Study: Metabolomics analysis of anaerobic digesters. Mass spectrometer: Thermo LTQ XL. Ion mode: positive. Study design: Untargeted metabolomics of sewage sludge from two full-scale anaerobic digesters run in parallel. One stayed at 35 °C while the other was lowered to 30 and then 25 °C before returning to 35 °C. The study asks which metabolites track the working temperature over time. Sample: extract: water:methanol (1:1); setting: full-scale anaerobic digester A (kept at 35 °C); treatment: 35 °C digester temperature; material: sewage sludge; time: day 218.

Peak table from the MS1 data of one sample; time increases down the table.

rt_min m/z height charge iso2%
4.84 64.015 3.5e5 - -
4.86 372.347 1.8e4 - -
4.88 266.088 1.2e4 - -
4.89 88.075 3.3e5 - -
4.89 60.044 3.3e5 - -
4.89 83.060 2.7e4 - -
4.89 152.958 1.4e4 - -
4.91 60.044 3.6e5 - -
4.91 59.060 2.7e5 - -
4.92 274.279 1.7e4 - -
4.92 274.265 1.6e4 - -
4.92 199.180 1.2e4 - -
4.92 380.191 1.0e4 - -
4.92 131.081 9.5e3 - -
4.92 112.895 8.7e3 - -
4.95 143.081 1.5e4 - -
4.97 526.430 1.1e4 - -
4.98 388.254 3.5e4 - -
4.98 370.295 3.4e4 1 -
5.00 59.060 2.8e5 - -
5.00 69.044 2.0e5 - -
5.00 287.116 7.9e4 - -
5.00 161.091 2.0e4 - -
5.00 124.087 1.1e4 - -
5.00 81.044 1.0e4 - -
5.01 142.016 3.9e4 - -
5.01 118.086 2.5e4 - -
5.01 259.107 1.3e4 - -
5.01 274.259 8.8e3 - -
5.01 275.271 8.2e3 - -
5.01 89.079 7.9e3 - -
5.03 64.015 3.6e5 - -
5.05 546.399 1.7e4 - -
5.05 105.042 1.1e4 - -
5.06 111.066 1.4e4 - -
5.06 455.352 8.4e3 - -
5.08 175.107 1.2e4 - -
5.09 288.117 8.5e3 - -
5.11 60.044 3.5e5 - -
5.11 141.032 1.0e4 - -
5.11 274.259 9.2e3 - -
5.12 59.060 2.9e5 - -
5.14 274.267 4.1e4 - -
5.14 112.896 1.0e4 - -
5.14 114.091 8.6e3 - -
5.15 83.060 3.1e4 - -
5.15 175.107 1.3e4 - -
5.17 455.348 1.1e4 - -
5.18 164.110 2.5e5 - -
5.18 144.982 1.6e5 - -
5.18 181.028 1.2e4 - -
5.18 570.457 8.9e3 - -
5.18 206.024 8.0e3 - -
5.20 414.321 3.5e4 - -
5.20 394.352 1.1e4 - -
5.20 193.143 8.5e3 - -
5.21 60.044 3.2e5 - -
5.21 274.255 8.8e3 - -
5.23 274.267 4.6e4 - -
5.23 251.077 2.4e4 - -
5.23 286.107 1.4e4 - -
5.24 177.032 5.2e4 - -
5.24 286.119 1.8e4 - -
5.24 80.993 1.4e4 - -
5.24 496.420 9.8e3 - -
5.24 242.285 9.0e3 - -
5.26 88.075 3.2e5 - -
5.27 325.072 8.3e3 - -
5.29 123.091 2.7e4 - -
5.29 286.121 1.6e4 - -
5.29 165.113 1.1e4 - -
5.29 137.048 9.4e3 - -
5.29 199.038 8.6e3 - -
5.30 274.293 7.7e3 - -
5.32 404.248 1.2e4 - -
5.34 275.271 1.2e4 - -
5.35 200.902 1.9e4 - -
5.35 104.992 8.9e3 - -
5.37 112.050 2.0e5 - -
5.37 145.097 9.3e3 - -
5.38 59.060 3.8e5 - -
5.38 88.075 3.2e5 - -
5.38 269.080 6.1e4 - -
5.38 263.009 1.5e4 - -
5.38 397.294 1.1e4 - -
5.38 452.394 8.3e3 - -
5.40 60.044 3.3e5 - -
5.40 144.982 2.1e5 1 -
5.41 258.242 8.5e3 - -
5.43 59.060 3.7e5 - -
5.43 515.242 3.7e4 1 -
5.43 274.261 1.3e4 - -
5.43 476.330 1.1e4 - -
5.44 300.965 9.8e3 - -
5.44 73.039 8.7e3 - -
5.46 274.280 3.7e4 - -
5.46 112.895 1.9e4 - -
5.46 386.238 1.7e4 - -
5.46 166.072 1.6e4 - -
5.49 60.044 3.2e5 - -
5.50 179.972 1.5e4 - -
5.50 326.068 7.8e3 - -
5.52 163.017 1.5e4 - -
5.52 205.118 1.2e4 - -
5.52 275.271 9.6e3 - -
5.52 284.222 9.5e3 - -
5.53 268.096 2.4e4 - -
5.53 286.122 1.4e4 - -
5.53 404.249 1.2e4 - -
5.55 274.280 3.7e4 - -
5.55 286.105 1.8e4 - -
5.55 307.035 1.1e4 - -
5.56 60.044 3.3e5 - -
5.56 274.284 2.1e4 - -
5.56 113.070 1.4e4 - -
5.56 274.287 1.3e4 - -
5.56 325.072 1.3e4 - -
5.56 503.376 1.3e4 - -
5.56 415.324 1.2e4 - -
5.56 523.302 9.9e3 - -
5.56 113.045 9.8e3 - -
5.56 73.039 7.8e3 - -
5.58 268.097 1.9e4 - -
5.58 114.091 1.5e4 - -
5.58 198.922 1.2e4 - -
5.58 274.262 1.1e4 - -
5.58 96.922 1.1e4 - -
5.58 274.252 9.2e3 - -
5.59 123.091 2.9e4 - -
5.59 286.108 2.6e4 - -
5.59 141.065 8.6e3 - -
5.61 286.120 1.8e4 - -
5.61 275.281 8.4e3 - -
5.62 162.946 1.8e4 - -
5.62 103.955 9.3e3 - -
5.62 184.928 8.7e3 - -
5.64 274.289 1.1e4 - -
5.65 88.075 3.0e5 - -
5.65 272.258 7.9e3 - -
5.67 251.069 1.4e4 - -
5.67 433.283 8.3e3 - -
5.70 146.980 7.3e4 - -
5.70 111.066 3.9e4 - -
5.70 233.914 9.9e3 - -
5.70 496.419 7.8e3 - -
5.71 432.280 4.0e4 - -
5.71 222.097 7.7e3 - -
5.73 69.044 2.2e5 - -
5.73 294.154 1.2e4 - -
5.73 326.066 9.7e3 - -
5.74 453.209 9.3e3 - -
5.74 206.024 7.8e3 - -
5.74 269.100 7.7e3 - -
5.76 553.209 1.8e4 - -
5.76 315.084 1.3e4 - -
5.77 324.069 1.5e5 - -
5.77 229.101 5.2e4 - -
5.77 140.001 2.1e4 - -
5.79 513.203 3.4e4 - -
5.79 152.959 2.8e4 - -
5.79 105.042 2.1e4 - -
5.79 166.974 1.8e4 - -
5.79 235.912 8.9e3 - -
5.79 468.389 7.8e3 - -
5.80 114.892 9.3e3 - -
5.80 126.066 7.9e3 - -
5.82 113.047 9.1e3 - -
5.82 200.023 8.9e3 - -
5.82 526.431 8.7e3 - -
5.83 318.300 1.4e5 - -
5.83 181.028 1.9e4 - -
5.83 152.053 1.2e4 - -
5.83 457.194 1.2e4 - -
5.83 331.046 9.2e3 - -
5.85 69.044 2.0e5 - -
5.85 168.933 1.8e4 - -
5.85 286.121 1.2e4 - -
5.86 113.053 4.3e4 - -
5.88 339.141 9.1e4 1 -
5.88 118.086 3.7e4 - -
5.88 379.147 2.6e4 - -
5.88 372.347 1.7e4 - -
5.88 326.067 1.4e4 - -
5.90 244.263 1.8e4 - -
5.91 88.075 1.9e5 - -
5.91 246.242 3.1e4 - -
5.91 430.264 1.2e4 - -
5.91 328.321 9.8e3 - -
5.93 456.191 6.0e4 - -
5.93 371.052 1.2e4 - -
5.93 276.281 1.1e4 - -
5.94 286.150 4.8e4 - -
5.94 319.303 2.7e4 - -
5.94 250.079 1.9e4 - -
5.94 179.972 1.4e4 - -
5.94 152.059 1.3e4 - -
5.94 228.102 1.0e4 - -
5.96 266.053 7.3e4 1 11
5.96 104.992 3.7e4 - -
5.96 112.895 2.6e4 - -
5.96 96.921 1.9e4 - -
5.96 184.927 8.0e3 - -
5.97 83.060 1.9e4 - -
5.99 74.096 5.8e4 - -
5.99 123.091 3.8e4 - -
5.99 495.193 3.3e4 1 -
5.99 113.071 1.6e4 - -
5.99 362.326 1.0e4 - -
5.99 300.201 8.4e3 - -
5.99 287.154 7.7e3 - -
6.00 269.107 3.6e4 - -
6.00 111.066 3.1e4 - -
6.00 378.321 1.2e4 - -
6.00 325.073 1.1e4 - -
6.03 124.086 2.0e4 - -
6.03 453.355 1.2e4 - -
6.05 60.044 2.8e5 - -
6.05 254.175 4.0e4 - -
6.05 120.966 2.1e4 - -
6.05 469.204 9.4e3 - -
6.05 590.424 9.3e3 - -
6.06 112.052 1.3e4 - -
6.06 199.180 1.1e4 - -
6.08 448.275 1.0e4 - -
6.08 388.254 9.1e3 - -
6.09 64.015 3.6e5 1 -
6.09 526.429 1.0e4 - -
6.09 435.327 8.3e3 - -
6.11 290.085 2.5e4 - -
6.11 498.400 1.7e4 - -
6.11 496.420 7.9e3 - -
6.12 104.992 2.7e4 - -
6.12 81.988 1.7e4 - -
6.12 307.063 1.7e4 - -
6.12 153.053 1.0e4 - -
6.12 430.265 9.6e3 - -
6.14 471.182 3.7e4 1 -
6.14 80.993 1.0e4 - -
6.14 195.122 9.5e3 - -
6.18 190.012 2.8e4 - -
6.18 111.066 2.1e4 - -
6.18 453.331 1.8e4 1 -
6.18 459.350 1.4e4 - -
6.18 453.357 1.3e4 - -
6.20 511.395 1.2e5 1 7
6.20 494.301 1.1e4 - -
6.20 511.188 8.9e3 - -
6.21 453.326 1.1e4 - -
6.21 308.057 9.9e3 - -
6.23 306.059 1.2e5 - -
6.23 123.091 8.6e4 - -
6.23 497.235 1.7e4 - -
6.23 166.975 9.9e3 - -
6.23 186.221 7.8e3 - -
6.24 114.091 1.7e4 - -
6.24 459.353 1.3e4 - -
6.24 474.289 1.0e4 - -
6.24 152.058 9.3e3 - -
6.26 326.378 1.3e5 1 -
6.26 475.312 2.4e4 - -
6.26 286.310 1.5e4 - -
6.26 245.096 1.3e4 - -
6.26 523.301 1.1e4 - -
6.26 326.067 7.8e3 - -
6.27 112.050 2.9e5 - -
6.27 476.305 4.0e4 1 -
6.27 113.071 1.8e4 - -
6.27 83.060 1.7e4 - -
6.27 326.157 1.0e4 - -
6.29 342.212 3.2e4 1 -
6.29 120.966 1.0e4 - -
6.30 200.022 1.0e4 - -
6.30 325.072 7.9e3 - -
6.32 165.109 2.8e4 - -
6.32 360.223 2.1e4 - -
6.32 286.107 8.7e3 - -
6.32 411.321 8.6e3 - -
6.33 334.295 1.3e4 - -
6.33 487.177 1.2e4 - -
6.35 406.202 1.1e5 - -
6.35 381.152 1.3e4 - -
6.35 455.352 1.2e4 - -
6.35 270.315 9.9e3 - -
6.35 302.146 9.8e3 - -
6.36 244.092 1.9e5 - -
6.36 282.048 2.7e4 - -
6.36 363.141 1.3e4 - -
6.36 218.211 1.2e4 - -
6.36 266.074 1.1e4 - -
6.38 60.044 3.0e5 - -
6.38 114.091 1.5e4 - -
6.38 274.237 1.0e4 - -
6.38 290.260 9.2e3 - -
6.39 79.989 2.4e5 - -
6.39 407.205 3.2e4 - -
6.39 356.388 2.4e4 - -
6.39 385.263 9.6e3 - -
6.41 230.247 1.0e5 1 -
6.41 287.116 4.4e4 - -
6.41 332.331 2.3e4 - -
6.41 274.259 1.2e4 - -
6.41 397.293 8.6e3 - -
6.41 164.113 8.5e3 - -
6.41 104.992 7.9e3 - -
6.44 304.299 7.9e4 - -
6.44 325.072 8.7e3 - -
6.44 164.115 8.2e3 - -
6.45 288.289 8.3e3 - -
6.47 274.266 1.2e5 - -
6.47 287.116 3.2e4 - -
6.47 274.208 2.2e4 - -
6.47 274.338 1.7e4 - -
6.47 96.921 1.1e4 - -
6.47 391.353 9.9e3 - -
6.47 256.257 8.5e3 - -
6.47 82.052 7.7e3 - -
6.48 274.262 5.1e4 1 -
6.48 305.303 1.9e4 - -
6.48 112.895 1.6e4 - -
6.48 81.044 1.0e4 - -
6.48 302.269 8.2e3 - -
6.50 276.280 1.4e5 1 -
6.51 274.246 2.0e4 - -
6.51 274.235 1.6e4 - -
6.51 274.311 1.4e4 - -
6.51 274.243 1.4e4 - -
6.51 274.222 1.0e4 - -
6.51 435.250 9.7e3 - -
6.51 274.217 9.1e3 - -
6.53 274.259 4.8e4 1 -
6.54 300.289 7.9e4 1 -
6.54 274.287 4.7e4 - -
6.54 274.295 3.7e4 - -
6.54 358.342 3.5e4 - -
6.54 274.248 3.0e4 - -
6.54 274.142 2.8e4 - -
6.54 274.300 2.1e4 - -
6.54 212.118 1.1e4 - -
6.54 113.071 8.7e3 - -
6.57 101.071 3.6e5 - -
6.57 275.271 5.0e4 - -
6.57 112.050 1.9e4 - -
6.57 331.339 9.4e3 - -
6.59 60.044 3.2e5 - -
6.59 520.331 4.8e4 1 -
6.59 287.116 4.1e4 - -
6.59 112.888 1.4e4 - -
6.59 113.153 8.4e3 - -
6.60 275.282 2.1e4 - -
6.60 112.625 8.5e3 - -
6.62 274.297 2.5e4 - -
6.62 285.102 1.6e4 - -
6.62 274.316 1.5e4 - -
6.62 541.261 1.4e4 - -
6.62 318.279 1.1e4 - -
6.63 272.258 8.0e4 1 37
6.63 368.425 4.0e4 1 -
6.65 83.060 1.3e4 - -
6.65 306.080 1.2e4 - -
6.66 330.311 3.4e4 1 -
6.66 274.308 1.7e4 - -
6.66 274.240 1.3e4 - -
6.68 60.044 2.8e5 - -
6.68 284.098 1.7e5 - -
6.68 242.284 1.6e5 1 -
6.68 258.242 4.7e4 - -
6.68 287.115 3.7e4 - -
6.68 556.906 1.4e4 - -
6.68 643.467 1.1e4 - -
6.68 286.273 8.1e3 - -
6.69 274.282 9.3e4 - -
6.69 322.054 4.4e4 - -
6.69 274.289 3.7e4 - -
6.69 527.383 1.5e4 - -
6.71 585.426 1.7e4 2 -
6.71 614.447 8.9e3 - -
6.72 246.242 1.0e5 - -
6.72 124.094 9.4e3 - -
6.74 274.254 1.5e4 - -
6.74 260.258 1.1e4 - -
6.75 328.321 2.9e4 - -
6.75 556.404 1.6e4 - -
6.75 435.250 1.3e4 - -
6.75 260.222 1.2e4 - -
6.75 378.321 1.2e4 - -
6.75 256.257 1.0e4 - -
6.75 310.347 8.4e3 - -
6.77 356.352 2.2e4 - -
6.77 313.154 1.2e4 - -
6.78 287.116 4.5e4 - -
6.78 274.260 3.9e4 - -
6.78 284.330 3.8e4 - -
6.78 358.367 2.2e4 - -
6.78 527.885 1.3e4 - -
6.78 536.326 1.2e4 - -
6.78 286.120 9.5e3 - -
6.80 362.326 4.3e4 - -
6.80 247.246 1.7e4 - -
6.80 286.107 8.6e3 - -
6.81 330.336 3.7e4 1 -
